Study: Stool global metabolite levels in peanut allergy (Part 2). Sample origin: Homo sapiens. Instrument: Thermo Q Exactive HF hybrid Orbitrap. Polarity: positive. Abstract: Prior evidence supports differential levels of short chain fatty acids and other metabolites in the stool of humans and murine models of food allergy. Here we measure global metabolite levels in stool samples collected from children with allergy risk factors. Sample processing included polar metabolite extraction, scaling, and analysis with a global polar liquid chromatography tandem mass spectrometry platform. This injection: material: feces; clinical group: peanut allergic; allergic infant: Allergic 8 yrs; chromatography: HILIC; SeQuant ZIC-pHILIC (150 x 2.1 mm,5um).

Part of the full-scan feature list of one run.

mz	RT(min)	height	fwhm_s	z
214.0711	5.70	1.4e5	23	-
210.1129	5.72	9.0e5	32	-
126.0553	5.72	7.2e5	26	-
214.0475	5.72	6.2e5	29	-
238.1079	5.72	5.7e5	33	-
240.1224	5.72	4.3e5	44	-
258.1327	5.72	3.6e5	41	-
242.1032	5.72	2.6e5	43	-
206.1023	5.72	2.6e5	18	-
123.0559	5.72	2.2e5	17	-
141.0661	5.72	2.1e5	22	-
269.1621	5.72	2.0e5	24	-
233.0930	5.72	1.9e5	25	-
89.1080	5.72	1.6e5	21	-
245.1219	5.72	1.4e5	28	-
227.1029	5.75	7.8e5	54	-
377.1436	5.75	3.9e5	29	-
218.1394	5.75	2.9e5	43	-
256.1918	5.75	2.1e5	24	-
201.0874	5.75	1.8e5	36	-
238.0701	5.75	1.7e5	21	-
161.1003	5.75	1.4e5	18	-
152.0345	5.77	8.6e5	17	-
88.0763	5.77	7.9e5	18	-
104.0712	5.77	5.1e5	48	-
177.1237	5.77	3.8e5	21	-
84.0450	5.77	3.3e5	18	-
168.0772	5.77	3.1e5	17	-
300.1456	5.77	2.4e5	54	-
222.0800	5.77	2.4e5	17	-
150.0918	5.77	2.2e5	37	-
227.1271	5.77	2.0e5	47	-
278.2126	5.77	1.8e5	32	-
123.0556	5.77	1.8e5	17	-
234.0777	5.77	1.6e5	10	-
233.0912	5.77	1.6e5	18	-
252.0841	5.77	1.4e5	24	-
201.0761	5.77	1.4e5	32	-
245.1488	5.77	1.4e5	32	-
218.1026	5.79	8.5e5	24	-
239.1142	5.79	7.5e5	14	-
224.0921	5.79	7.4e5	35	-
279.1354	5.79	4.2e5	26	-
143.0819	5.79	3.9e5	18	-
208.1008	5.79	3.3e5	24	-
141.1026	5.79	3.0e5	27	-
124.0759	5.79	2.2e5	13	-
245.1866	5.79	1.9e5	22	-
187.0607	5.79	1.9e5	24	-
284.1113	5.79	1.8e5	32	-
132.1022	5.79	1.7e5	14	-
215.0919	5.79	1.6e5	30	-
256.0626	5.79	1.6e5	18	-
298.0910	5.79	1.5e5	15	-
219.1230	5.79	1.5e5	25	-
327.0203	5.79	1.4e5	25	-
155.1162	5.82	1.7e5	29	-
269.1598	5.82	1.7e5	36	-
258.0965	5.84	1.5e5	39	-
181.0975	5.87	3.2e5	21	-
95.0611	5.87	2.1e5	13	-
327.0234	5.87	1.6e5	18	-
137.0713	5.89	5.5e5	29	-
201.1237	5.89	3.7e5	44	-
178.0900	5.89	3.4e5	25	-
261.0946	5.89	2.0e5	25	-
72.0815	5.89	2.0e5	57	-
198.1340	5.89	1.9e5	21	-
187.0717	5.89	1.9e5	44	-
234.0776	5.89	1.9e5	11	-
142.0866	5.89	1.7e5	18	-
252.0858	5.89	1.7e5	19	-
260.1117	5.89	1.7e5	77	-
138.0554	5.89	1.6e5	19	-
89.1080	5.89	1.6e5	47	-
120.0659	5.89	1.5e5	11	-
179.1112	5.89	1.5e5	29	-
239.1143	5.91	6.3e5	10	-
150.0779	5.91	3.1e5	21	-
261.0959	5.91	2.5e5	25	-
190.0896	5.91	1.4e5	11	-
243.0851	5.91	1.3e5	24	-
240.1236	5.93	5.8e5	36	-
256.1379	5.93	3.0e5	38	-
181.1077	5.93	1.7e5	9	-
238.1074	5.96	5.2e5	20	-
190.1270	5.96	3.3e5	39	-
233.1504	5.96	2.6e5	8	-
234.1341	5.96	2.4e5	22	-
271.1662	5.96	2.2e5	26	-
300.1427	5.96	2.0e5	54	-
124.0763	5.96	1.8e5	23	-
182.1179	5.96	1.6e5	29	-
288.1565	5.96	1.5e5	21	-
143.0707	5.96	1.4e5	24	-
216.0871	5.98	4.9e5	57	-
258.1345	5.98	4.2e5	48	-
142.0867	5.98	2.0e5	19	-
230.1216	5.98	1.5e5	21	-
120.0661	5.98	1.5e5	7	-
